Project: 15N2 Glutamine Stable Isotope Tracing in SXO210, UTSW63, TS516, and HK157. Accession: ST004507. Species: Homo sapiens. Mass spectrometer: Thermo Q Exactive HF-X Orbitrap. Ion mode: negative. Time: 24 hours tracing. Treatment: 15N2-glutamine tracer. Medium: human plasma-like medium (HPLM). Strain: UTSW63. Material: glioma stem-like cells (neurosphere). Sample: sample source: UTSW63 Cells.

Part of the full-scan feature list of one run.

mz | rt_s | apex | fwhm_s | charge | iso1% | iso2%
180.926 | 265 | 5.4e4 | 35 | - | - | -
101.042 | 265 | 5.4e4 | 72 | - | - | -
482.254 | 265 | 4.6e4 | 31 | - | - | -
173.515 | 265 | 3.1e4 | 15 | - | - | -
122.967 | 266 | 5.3e4 | 49 | - | - | -
254.874 | 266 | 4.8e4 | 74 | - | - | -
384.832 | 266 | 4.5e4 | 61 | - | - | -
130.087 | 266 | 3.7e4 | 27 | - | - | -
80.965 | 266 | 3.6e4 | 7 | - | - | -
271.105 | 267 | 4.2e4 | 118 | - | - | -
134.047 | 268 | 2.6e5 | 14 | - | - | -
212.029 | 268 | 3.9e4 | 35 | - | - | -
206.046 | 268 | 3.5e4 | 53 | - | - | -
326.110 | 269 | 4.4e4 | 11 | - | - | -
140.985 | 270 | 6.1e4 | 13 | - | - | -
169.030 | 272 | 1.0e5 | 42 | - | - | -
212.079 | 272 | 9.7e4 | 11 | - | - | -
141.020 | 272 | 4.0e4 | 8 | - | - | -
80.012 | 273 | 3.2e4 | 28 | - | - | -
183.984 | 274 | 3.0e4 | 9 | - | - | -
231.005 | 275 | 8.1e4 | 8 | - | - | -
168.010 | 275 | 5.2e4 | 5 | - | - | -
385.113 | 275 | 4.9e4 | 81 | - | - | -
203.986 | 275 | 4.2e4 | 8 | - | - | -
94.982 | 275 | 3.4e4 | 9 | - | - | -
109.025 | 275 | 3.3e4 | 18 | - | - | -
224.930 | 275 | 3.2e4 | 89 | - | - | -
146.028 | 276 | 3.5e5 | 8 | - | - | -
208.095 | 276 | 7.2e4 | 7 | - | - | -
483.262 | 276 | 5.2e4 | 22 | - | - | -
230.913 | 278 | 4.6e4 | 79 | - | - | -
385.109 | 278 | 4.2e4 | 21 | - | - | -
210.005 | 278 | 3.8e4 | 23 | - | - | -
105.019 | 278 | 3.5e4 | 24 | - | - | -
120.020 | 278 | 3.1e4 | 36 | - | - | -
212.078 | 279 | 1.0e5 | 11 | - | - | -
94.998 | 279 | 6.7e4 | 8 | - | - | -
141.020 | 279 | 4.8e4 | 9 | - | - | -
157.970 | 279 | 3.8e4 | 29 | - | - | -
182.521 | 279 | 3.6e4 | 16 | - | - | -
119.059 | 279 | 3.4e4 | 41 | - | - | -
155.037 | 279 | 3.4e4 | 31 | - | - | -
155.947 | 279 | 3.3e4 | 106 | - | - | -
213.018 | 280 | 1.4e5 | 72 | - | - | -
141.047 | 280 | 6.4e4 | 11 | - | - | -
326.851 | 280 | 5.1e4 | 66 | - | - | -
278.845 | 280 | 4.7e4 | 93 | - | - | -
228.931 | 280 | 4.7e4 | 71 | - | - | -
168.050 | 280 | 4.2e4 | 96 | - | - | -
183.004 | 280 | 3.3e4 | 33 | - | - | -
85.029 | 281 | 2.2e5 | 9 | - | - | -
244.905 | 281 | 1.1e5 | 72 | - | - | -
214.028 | 281 | 3.7e4 | 12 | - | - | -
212.874 | 282 | 4.5e4 | 54 | - | - | -
124.997 | 282 | 3.8e4 | 8 | - | - | -
202.037 | 282 | 3.6e4 | 52 | - | - | -
148.061 | 283 | 1.3e5 | 19 | - | - | -
188.939 | 283 | 8.3e4 | 94 | - | - | -
94.982 | 283 | 5.3e4 | 18 | - | - | -
185.014 | 285 | 5.1e4 | 42 | - | - | -
168.994 | 285 | 3.4e4 | 13 | - | - | -
196.900 | 286 | 7.8e4 | 96 | - | - | -
119.037 | 286 | 4.5e4 | 12 | - | - | -
241.010 | 286 | 3.9e4 | 42 | - | - | -
79.957 | 286 | 3.9e4 | 39 | - | - | -
382.032 | 286 | 3.3e4 | 7 | - | - | -
137.035 | 287 | 1.7e5 | 8 | - | - | -
305.078 | 287 | 1.4e5 | 8 | - | - | -
208.065 | 287 | 1.1e5 | 67 | - | - | -
302.104 | 287 | 8.1e4 | 8 | - | - | -
156.955 | 287 | 6.6e4 | 21 | - | - | -
321.052 | 287 | 5.4e4 | 9 | - | - | -
303.027 | 287 | 3.7e4 | 106 | - | - | -
169.098 | 288 | 1.6e5 | 92 | - | - | -
278.060 | 288 | 1.0e5 | 8 | - | - | -
169.031 | 288 | 7.3e4 | 19 | - | - | -
168.993 | 288 | 4.7e4 | 15 | - | - | -
318.078 | 288 | 4.2e4 | 8 | - | - | -
294.034 | 288 | 3.9e4 | 8 | - | - | -
260.093 | 289 | 6.2e4 | 8 | - | - | -
220.161 | 289 | 3.9e4 | 9 | - | - | -
320.057 | 289 | 3.2e4 | 6 | - | - | -
184.984 | 289 | 3.2e4 | 28 | - | - | -
144.975 | 290 | 3.9e4 | 67 | - | - | -
113.061 | 290 | 3.5e4 | 14 | - | - | -
270.101 | 292 | 3.5e5 | 312 | - | - | -
125.001 | 292 | 1.9e5 | 7 | - | - | -
330.901 | 292 | 3.9e4 | 93 | - | - | -
141.923 | 292 | 3.7e4 | 24 | - | - | -
243.062 | 293 | 3.2e5 | 9 | 1 | 7 | -
112.040 | 293 | 1.7e5 | 9 | - | - | -
110.024 | 293 | 6.2e4 | 14 | - | - | -
139.051 | 293 | 5.5e4 | 9 | - | - | -
244.059 | 293 | 5.2e4 | 11 | - | - | -
310.877 | 293 | 3.9e4 | 75 | - | - | -
140.035 | 293 | 3.3e4 | 11 | - | - | -
125.002 | 293 | 3.2e4 | 16 | - | - | -
162.960 | 294 | 8.6e4 | 65 | - | - | -
279.038 | 294 | 6.6e4 | 9 | - | - | -
178.934 | 294 | 6.1e4 | 78 | - | - | -
